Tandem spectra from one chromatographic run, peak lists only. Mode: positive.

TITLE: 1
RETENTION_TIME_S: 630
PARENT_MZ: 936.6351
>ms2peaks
226.956, int 81
902.508, int 33
902.641, int 999
903.011, int 31
903.146, int 905
903.646, int 620
904.148, int 263
904.642, int 55
//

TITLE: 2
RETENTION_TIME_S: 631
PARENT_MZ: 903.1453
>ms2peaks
117.095, int 6
226.956, int 13
389.256, int 6
447.302, int 6
563.387, int 10
621.433, int 8
679.469, int 6
901.636, int 17
903.144, int 999
//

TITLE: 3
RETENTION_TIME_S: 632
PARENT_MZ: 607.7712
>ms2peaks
129.990, int 891
135.006, int 272
158.968, int 537
197.979, int 307
200.956, int 311
226.957, int 895
265.969, int 999
380.255, int 279
389.264, int 289
438.299, int 522
447.301, int 799
505.342, int 319
563.384, int 377
605.408, int 305
//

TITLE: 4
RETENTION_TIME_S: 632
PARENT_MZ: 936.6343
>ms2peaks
226.956, int 75
337.109, int 31
362.934, int 55
902.642, int 915
903.142, int 999
903.644, int 595
904.148, int 229
904.652, int 49
//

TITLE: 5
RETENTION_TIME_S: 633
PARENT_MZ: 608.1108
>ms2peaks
90.977, int 336
129.990, int 568
158.968, int 430
197.978, int 255
200.956, int 210
226.957, int 992
265.968, int 999
337.115, int 442
389.254, int 279
409.276, int 255
438.302, int 225
438.796, int 210
447.303, int 352
467.322, int 221
505.342, int 259
525.860, int 246
563.386, int 309
605.430, int 266
//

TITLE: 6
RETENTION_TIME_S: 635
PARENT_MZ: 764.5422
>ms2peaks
90.979, int 36
158.967, int 87
216.926, int 148
218.924, int 58
226.957, int 367
354.900, int 47
362.939, int 49
420.898, int 51
727.510, int 59
728.029, int 45
744.862, int 831
745.195, int 961
745.531, int 596
745.871, int 258
746.192, int 77
746.528, int 42
760.854, int 112
761.535, int 52
761.592, int 40
762.526, int 40
763.023, int 43
764.542, int 999
//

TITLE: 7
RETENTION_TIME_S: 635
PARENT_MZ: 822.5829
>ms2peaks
158.966, int 25
216.927, int 42
226.958, int 83
265.963, int 16
342.225, int 17
352.904, int 21
362.935, int 14
420.890, int 19
430.923, int 18
496.336, int 14
745.189, int 15
802.904, int 73
803.239, int 47
803.573, int 23
803.896, int 15
817.508, int 14
818.874, int 26
819.216, int 33
819.555, int 15
822.587, int 999
//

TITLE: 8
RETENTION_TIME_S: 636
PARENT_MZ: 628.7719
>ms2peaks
90.979, int 26
158.967, int 32
161.022, int 23
216.926, int 48
218.925, int 68
226.956, int 117
313.203, int 18
317.179, int 71
609.427, int 118
609.761, int 165
610.094, int 146
610.426, int 34
625.460, int 29
625.515, int 51
626.515, int 23
628.773, int 999
//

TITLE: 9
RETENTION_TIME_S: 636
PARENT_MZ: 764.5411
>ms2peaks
90.977, int 29
158.968, int 63
216.927, int 114
218.926, int 54
226.956, int 252
352.908, int 27
354.902, int 28
420.893, int 25
422.893, int 32
728.024, int 34
744.861, int 405
745.196, int 539
745.530, int 346
745.866, int 198
746.201, int 90
760.492, int 22
760.851, int 32
761.518, int 32
761.566, int 31
761.706, int 21
761.779, int 22
764.540, int 999
//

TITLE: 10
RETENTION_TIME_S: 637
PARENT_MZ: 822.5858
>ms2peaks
158.967, int 13
186.130, int 20
216.928, int 38
226.954, int 60
362.930, int 15
380.760, int 13
420.892, int 20
496.341, int 13
525.357, int 17
554.382, int 19
612.423, int 16
641.952, int 14
799.889, int 12
802.868, int 13
802.908, int 34
803.241, int 56
803.572, int 35
803.910, int 19
818.886, int 23
819.219, int 36
819.531, int 14
822.586, int 999
//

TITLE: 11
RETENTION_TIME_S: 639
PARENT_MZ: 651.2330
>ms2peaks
226.955, int 81
337.112, int 999
338.115, int 231
628.771, int 151
629.106, int 172
629.443, int 87
629.774, int 36
//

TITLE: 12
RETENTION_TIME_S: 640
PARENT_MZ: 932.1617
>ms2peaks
158.965, int 10
226.956, int 28
244.176, int 8
256.966, int 8
265.971, int 10
284.915, int 8
337.112, int 8
362.930, int 7
420.885, int 9
447.300, int 15
621.444, int 11
679.478, int 12
902.632, int 19
903.148, int 28
903.632, int 10
930.652, int 47
932.164, int 999
//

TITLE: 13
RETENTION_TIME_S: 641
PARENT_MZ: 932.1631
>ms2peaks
158.968, int 8
226.953, int 14
265.968, int 7
337.114, int 5
505.340, int 6
795.565, int 7
902.638, int 6
903.141, int 8
930.656, int 30
932.164, int 999
//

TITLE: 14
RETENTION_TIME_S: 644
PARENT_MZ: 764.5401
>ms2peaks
158.967, int 35
216.928, int 43
218.924, int 10
226.955, int 96
352.900, int 14
362.929, int 10
422.887, int 12
496.839, int 11
525.858, int 10
612.415, int 9
699.489, int 15
737.513, int 10
744.506, int 15
744.855, int 58
745.016, int 13
745.194, int 60
745.523, int 41
745.857, int 19
746.208, int 11
762.137, int 10
762.763, int 11
764.542, int 999
//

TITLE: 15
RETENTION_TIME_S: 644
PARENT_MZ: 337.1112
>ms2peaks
132.989, int 34
135.005, int 37
335.191, int 152
337.111, int 999
//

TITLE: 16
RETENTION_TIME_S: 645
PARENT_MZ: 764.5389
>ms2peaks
90.979, int 10
99.083, int 9
158.968, int 28
175.136, int 9
216.926, int 27
218.924, int 11
226.956, int 83
352.907, int 13
362.935, int 8
438.305, int 12
467.319, int 10
699.505, int 10
733.743, int 8
744.749, int 14
744.861, int 38
744.999, int 15
745.189, int 44
745.240, int 17
745.523, int 27
761.540, int 8
762.540, int 9
764.541, int 999
//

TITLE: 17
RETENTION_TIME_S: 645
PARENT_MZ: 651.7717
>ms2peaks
226.954, int 64
337.111, int 999
338.114, int 220
339.117, int 31
608.429, int 35
628.774, int 480
629.107, int 474
629.442, int 270
629.777, int 164
630.114, int 38
//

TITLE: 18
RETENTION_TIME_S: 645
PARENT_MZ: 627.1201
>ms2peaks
158.967, int 588
216.928, int 645
218.923, int 170
226.958, int 999
313.205, int 118
331.223, int 117
352.903, int 133
380.253, int 176
389.260, int 263
409.271, int 203
438.295, int 197
438.797, int 121
447.304, int 228
448.302, int 123
467.325, int 208
496.334, int 120
505.345, int 229
506.344, int 123
563.385, int 192
621.427, int 241
623.440, int 155
625.517, int 236
//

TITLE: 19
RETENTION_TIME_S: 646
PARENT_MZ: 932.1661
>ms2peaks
226.956, int 13
389.249, int 5
505.343, int 5
563.386, int 7
621.427, int 6
737.521, int 10
930.646, int 8
932.164, int 999
//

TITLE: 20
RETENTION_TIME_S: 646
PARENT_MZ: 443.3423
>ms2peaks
179.072, int 35
333.108, int 29
389.180, int 38
440.517, int 31
441.324, int 34
443.341, int 999
//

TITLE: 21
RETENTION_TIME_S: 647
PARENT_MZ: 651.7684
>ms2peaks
226.957, int 37
337.111, int 999
338.114, int 214
628.772, int 565
629.106, int 619
629.441, int 358
629.774, int 146
630.112, int 52
648.461, int 69
648.786, int 54
//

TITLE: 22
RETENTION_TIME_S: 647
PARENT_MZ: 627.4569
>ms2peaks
117.094, int 129
158.969, int 474
216.927, int 517
217.083, int 116
218.928, int 138
226.956, int 999
351.236, int 129
380.252, int 157
389.258, int 156
409.272, int 210
409.775, int 142
438.301, int 211
438.795, int 127
447.303, int 180
467.313, int 121
496.335, int 137
496.846, int 123
505.343, int 349
563.380, int 173
621.428, int 210
625.511, int 271
//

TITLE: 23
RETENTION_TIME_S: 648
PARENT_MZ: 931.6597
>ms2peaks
117.094, int 7
157.106, int 5
226.955, int 15
563.391, int 6
621.442, int 6
679.482, int 8
795.557, int 7
931.662, int 999
//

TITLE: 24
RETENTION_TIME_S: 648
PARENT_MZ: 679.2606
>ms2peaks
158.965, int 34
226.957, int 67
337.111, int 432
338.115, int 115
365.082, int 39
365.143, int 999
366.146, int 173
677.472, int 85
//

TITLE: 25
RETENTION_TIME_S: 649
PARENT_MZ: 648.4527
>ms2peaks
158.967, int 40
226.954, int 75
337.111, int 999
338.113, int 149
628.773, int 435
629.107, int 480
629.441, int 240
629.774, int 78
645.490, int 34
648.454, int 327
//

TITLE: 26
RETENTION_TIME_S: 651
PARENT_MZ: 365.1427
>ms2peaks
90.978, int 659
105.036, int 28
158.967, int 389
161.021, int 25
226.956, int 116
243.109, int 82
365.145, int 999
//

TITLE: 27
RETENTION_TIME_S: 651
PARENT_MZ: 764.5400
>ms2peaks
158.967, int 11
216.925, int 16
218.924, int 6
226.955, int 48
352.908, int 8
362.931, int 10
380.258, int 7
389.258, int 7
409.273, int 9
422.889, int 6
438.295, int 9
447.299, int 10
467.315, int 10
525.858, int 6
554.879, int 6
741.179, int 7
741.515, int 7
744.858, int 6
745.534, int 7
761.530, int 6
762.871, int 6
764.541, int 999
//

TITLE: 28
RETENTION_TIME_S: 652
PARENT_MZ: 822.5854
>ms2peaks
99.082, int 9
157.125, int 9
158.969, int 14
186.129, int 13
216.927, int 18
226.957, int 25
409.280, int 12
467.317, int 10
467.822, int 10
525.363, int 16
583.905, int 9
641.439, int 9
641.934, int 10
764.210, int 13
764.551, int 22
765.543, int 11
802.909, int 13
818.892, int 32
819.231, int 42
819.560, int 20
819.907, int 12
822.584, int 999
//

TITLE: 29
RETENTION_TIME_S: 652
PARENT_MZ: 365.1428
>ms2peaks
90.978, int 765
105.035, int 35
158.968, int 485
226.958, int 183
243.101, int 63
365.142, int 999
//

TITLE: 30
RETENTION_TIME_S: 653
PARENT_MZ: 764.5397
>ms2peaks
90.979, int 6
117.093, int 6
158.967, int 9
216.926, int 11
218.926, int 10
226.955, int 49
380.254, int 7
409.274, int 7
409.776, int 5
422.885, int 6
430.925, int 5
438.298, int 13
467.317, int 9
496.835, int 10
525.356, int 9
554.888, int 5
612.417, int 7
744.863, int 7
745.191, int 10
762.748, int 5
764.540, int 999
//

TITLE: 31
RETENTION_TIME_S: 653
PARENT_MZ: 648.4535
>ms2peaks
226.956, int 34
337.111, int 559
338.114, int 90
628.771, int 80
629.107, int 85
629.444, int 27
648.453, int 999
//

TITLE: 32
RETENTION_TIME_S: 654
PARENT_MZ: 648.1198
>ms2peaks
158.968, int 11
226.954, int 24
337.111, int 332
338.112, int 51
628.773, int 29
629.105, int 24
629.439, int 22
648.119, int 999
//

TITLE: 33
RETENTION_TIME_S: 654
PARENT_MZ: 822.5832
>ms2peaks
158.967, int 12
216.929, int 11
226.957, int 34
265.969, int 11
409.277, int 11
438.291, int 15
467.314, int 15
496.332, int 14
496.839, int 9
621.426, int 9
641.453, int 9
764.197, int 17
764.531, int 30
764.877, int 16
804.043, int 9
818.898, int 20
819.229, int 27
819.571, int 39
819.899, int 18
820.214, int 9
820.576, int 8
822.582, int 999
//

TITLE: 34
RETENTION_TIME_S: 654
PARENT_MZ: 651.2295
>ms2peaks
337.111, int 358
338.114, int 75
647.783, int 61
648.119, int 874
648.453, int 999
648.788, int 629
649.121, int 281
649.456, int 115
//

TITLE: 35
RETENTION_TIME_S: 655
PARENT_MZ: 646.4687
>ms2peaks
90.978, int 91
129.991, int 71
158.966, int 39
197.978, int 49
226.955, int 118
265.965, int 67
304.974, int 46
337.111, int 999
409.275, int 47
438.295, int 50
447.296, int 43
467.815, int 44
505.344, int 57
563.381, int 44
583.910, int 40
621.434, int 40
628.771, int 96
629.095, int 44
633.183, int 39
643.500, int 54
//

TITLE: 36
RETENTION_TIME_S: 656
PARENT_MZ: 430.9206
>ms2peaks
90.978, int 904
158.967, int 999
159.970, int 38
161.023, int 53
226.955, int 441
294.944, int 34
365.142, int 46
429.324, int 154
//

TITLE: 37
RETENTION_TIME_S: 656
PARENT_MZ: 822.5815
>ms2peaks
158.965, int 12
226.956, int 47
409.278, int 9
438.794, int 8
447.306, int 9
467.312, int 12
496.340, int 11
525.358, int 10
554.378, int 8
583.396, int 8
612.426, int 7
764.199, int 14
764.533, int 19
764.881, int 20
804.548, int 9
818.895, int 29
819.227, int 54
819.566, int 34
819.911, int 15
820.583, int 10
820.931, int 7
822.581, int 999
//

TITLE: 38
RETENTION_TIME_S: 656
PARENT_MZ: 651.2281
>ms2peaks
337.110, int 166
338.114, int 37
647.782, int 31
648.118, int 846
648.452, int 999
648.787, int 649
649.122, int 284
649.456, int 93
//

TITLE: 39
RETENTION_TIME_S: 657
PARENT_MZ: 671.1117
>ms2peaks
90.977, int 31
129.988, int 74
158.968, int 92
197.979, int 31
226.956, int 149
265.967, int 157
647.450, int 41
647.782, int 53
648.118, int 999
648.242, int 30
648.453, int 909
648.786, int 743
649.119, int 348
649.449, int 53
667.951, int 47
668.201, int 51
668.454, int 34
//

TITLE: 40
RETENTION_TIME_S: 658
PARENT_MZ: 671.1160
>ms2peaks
158.968, int 53
226.957, int 84
265.966, int 89
648.118, int 795
648.455, int 999
648.787, int 623
649.121, int 309
649.455, int 79
667.949, int 43
//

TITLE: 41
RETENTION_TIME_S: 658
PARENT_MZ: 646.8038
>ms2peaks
129.990, int 59
157.108, int 44
158.969, int 50
218.924, int 35
226.954, int 136
317.173, int 37
337.109, int 999
338.114, int 70
351.229, int 37
389.256, int 62
409.275, int 58
438.300, int 58
447.299, int 49
467.317, int 53
467.817, int 54
505.341, int 42
525.343, int 36
525.370, int 39
621.433, int 52
//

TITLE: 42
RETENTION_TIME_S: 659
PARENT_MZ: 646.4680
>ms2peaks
129.991, int 59
158.968, int 66
226.956, int 163
313.208, int 59
337.110, int 999
351.235, int 62
371.247, int 64
380.247, int 55
389.254, int 87
409.275, int 94
438.299, int 61
438.799, int 63
447.297, int 117
448.301, int 54
467.320, int 137
496.340, int 82
505.341, int 106
563.391, int 83
621.424, int 76
643.209, int 68
643.515, int 86
//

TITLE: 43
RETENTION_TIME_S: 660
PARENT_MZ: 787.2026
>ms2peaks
90.978, int 36
226.956, int 138
265.968, int 34
764.207, int 835
764.416, int 40
764.540, int 999
764.874, int 899
765.209, int 353
765.546, int 178
765.881, int 87
770.261, int 34
783.547, int 53
783.885, int 50
784.239, int 63
784.540, int 56
785.562, int 98
785.621, int 61
//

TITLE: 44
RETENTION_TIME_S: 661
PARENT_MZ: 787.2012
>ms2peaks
158.966, int 57
226.957, int 138
764.206, int 737
764.542, int 999
764.803, int 39
764.875, int 671
765.209, int 345
765.543, int 171
765.873, int 52
783.555, int 54
783.889, int 81
784.223, int 59
784.557, int 43
785.565, int 139
785.622, int 70
//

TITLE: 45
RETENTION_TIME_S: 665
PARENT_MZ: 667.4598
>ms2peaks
158.968, int 145
216.925, int 34
226.956, int 216
265.966, int 41
311.298, int 100
648.117, int 999
648.454, int 974
648.790, int 485
649.125, int 208
649.444, int 44
664.479, int 93
667.463, int 558
//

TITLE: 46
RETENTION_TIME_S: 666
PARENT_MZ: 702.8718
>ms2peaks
90.978, int 77
158.966, int 250
226.956, int 999
227.961, int 49
228.962, int 33
294.943, int 31
362.936, int 139
365.144, int 149
430.918, int 68
648.111, int 31
648.459, int 32
700.480, int 76
700.722, int 76
700.976, int 39
//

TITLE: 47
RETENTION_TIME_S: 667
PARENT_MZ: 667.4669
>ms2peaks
90.979, int 21
120.989, int 30
129.991, int 22
158.966, int 109
216.927, int 48
226.954, int 149
256.969, int 30
265.963, int 25
311.300, int 92
312.304, int 24
648.031, int 20
648.118, int 665
648.452, int 622
648.788, int 315
649.124, int 162
649.456, int 36
650.132, int 20
663.479, int 32
664.481, int 95
665.487, int 34
667.466, int 999
//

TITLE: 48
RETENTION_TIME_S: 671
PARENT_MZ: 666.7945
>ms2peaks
158.967, int 257
216.926, int 105
226.956, int 543
255.941, int 74
256.969, int 136
265.966, int 150
311.297, int 340
312.303, int 69
389.262, int 78
447.305, int 114
505.353, int 86
648.116, int 560
648.455, int 566
648.714, int 66
648.789, int 334
663.396, int 104
663.472, int 680
664.474, int 391
664.648, int 81
666.793, int 999
//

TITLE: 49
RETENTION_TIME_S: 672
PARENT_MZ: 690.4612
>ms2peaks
90.977, int 72
158.966, int 69
216.927, int 129
218.923, int 34
226.955, int 278
265.962, int 68
666.793, int 60
667.132, int 47
667.466, int 783
667.799, int 999
668.134, int 657
668.466, int 254
668.804, int 79
//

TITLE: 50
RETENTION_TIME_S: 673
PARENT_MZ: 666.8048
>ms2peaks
129.989, int 70
158.966, int 288
216.929, int 69
226.955, int 682
256.966, int 190
265.965, int 145
311.298, int 307
438.294, int 87
467.312, int 74
496.328, int 72
621.422, int 98
648.116, int 374
648.449, int 292
648.794, int 222
663.471, int 732
663.712, int 92
664.473, int 436
666.795, int 999
//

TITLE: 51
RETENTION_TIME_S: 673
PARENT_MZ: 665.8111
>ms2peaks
120.987, int 116
129.991, int 100
158.968, int 281
216.924, int 75
226.956, int 543
255.936, int 62
256.966, int 176
265.966, int 161
311.299, int 251
312.302, int 91
362.934, int 118
389.261, int 64
467.319, int 74
496.337, int 71
648.113, int 192
648.439, int 64
662.482, int 68
662.548, int 75
662.627, int 70
662.879, int 70
663.475, int 999
663.940, int 74
//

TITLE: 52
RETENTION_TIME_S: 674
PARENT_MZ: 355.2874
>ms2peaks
80.949, int 46
90.978, int 104
353.197, int 24
355.286, int 999
//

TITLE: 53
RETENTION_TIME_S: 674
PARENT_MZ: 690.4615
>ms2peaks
158.965, int 54
216.926, int 101
226.955, int 192
667.107, int 33
667.465, int 892
667.609, int 36
667.798, int 999
668.133, int 729
668.468, int 388
668.802, int 178
669.144, int 37
//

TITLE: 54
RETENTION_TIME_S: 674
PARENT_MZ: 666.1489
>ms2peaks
90.977, int 110
117.094, int 94
120.990, int 90
158.967, int 277
216.923, int 96
226.955, int 816
256.966, int 175
265.964, int 169
311.300, int 288
312.306, int 81
389.248, int 90
409.272, int 214
505.340, int 144
525.855, int 103
563.381, int 101
621.429, int 108
648.127, int 102
663.470, int 999
663.955, int 87
664.479, int 383
//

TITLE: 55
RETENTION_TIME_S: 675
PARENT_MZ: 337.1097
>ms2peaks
335.189, int 114
337.110, int 999
//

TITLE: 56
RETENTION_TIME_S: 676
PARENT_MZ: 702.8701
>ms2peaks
90.978, int 68
158.966, int 237
226.955, int 999
227.960, int 53
294.942, int 39
362.928, int 124
365.140, int 79
419.259, int 40
430.917, int 51
682.468, int 49
//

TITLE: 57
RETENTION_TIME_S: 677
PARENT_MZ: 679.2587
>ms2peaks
117.092, int 46
158.966, int 50
175.137, int 32
226.952, int 96
337.109, int 469
338.113, int 84
365.142, int 999
366.145, int 260
389.256, int 70
438.301, int 50
447.296, int 89
496.345, int 50
505.339, int 71
563.381, int 60
621.424, int 39
676.790, int 31
677.133, int 33
677.414, int 37
677.474, int 51
//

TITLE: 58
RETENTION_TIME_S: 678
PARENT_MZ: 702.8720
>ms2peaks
90.979, int 88
158.968, int 203
226.954, int 999
227.956, int 49
294.943, int 47
362.931, int 90
365.140, int 147
430.918, int 50
667.469, int 48
668.136, int 38
//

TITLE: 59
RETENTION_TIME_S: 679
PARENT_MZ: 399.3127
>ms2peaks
90.977, int 26
129.989, int 106
158.964, int 22
396.456, int 46
397.302, int 22
399.313, int 999
//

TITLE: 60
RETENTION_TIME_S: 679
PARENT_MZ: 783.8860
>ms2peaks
124.086, int 27
158.965, int 33
226.955, int 146
265.964, int 43
362.931, int 23
379.924, int 23
667.804, int 25
763.014, int 47
764.198, int 314
764.450, int 35
764.537, int 283
764.872, int 174
765.211, int 97
765.541, int 35
765.878, int 22
767.794, int 31
780.212, int 20
780.542, int 54
781.526, int 26
781.618, int 26
782.300, int 46
783.886, int 999
//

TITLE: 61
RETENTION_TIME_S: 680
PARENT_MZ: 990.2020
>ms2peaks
90.978, int 24
158.969, int 18
226.953, int 121
265.966, int 26
294.943, int 15
337.109, int 22
352.907, int 14
362.934, int 22
379.931, int 17
430.918, int 19
447.908, int 51
515.893, int 15
990.200, int 999
//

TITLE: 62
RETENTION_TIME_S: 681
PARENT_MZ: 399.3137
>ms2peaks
90.978, int 33
129.990, int 131
396.463, int 32
397.294, int 32
399.314, int 999
//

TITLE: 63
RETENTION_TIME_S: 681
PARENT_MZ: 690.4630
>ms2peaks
158.966, int 36
216.926, int 34
226.954, int 101
265.968, int 31
667.464, int 921
667.800, int 999
668.133, int 683
668.468, int 259
668.802, int 103
669.130, int 47
686.446, int 128
686.812, int 55
687.144, int 83
687.453, int 638
687.817, int 31
688.456, int 162
//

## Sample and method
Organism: Homo sapiens
Mass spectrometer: impact
Method: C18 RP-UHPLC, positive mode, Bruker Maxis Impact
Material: Urine
Dataset: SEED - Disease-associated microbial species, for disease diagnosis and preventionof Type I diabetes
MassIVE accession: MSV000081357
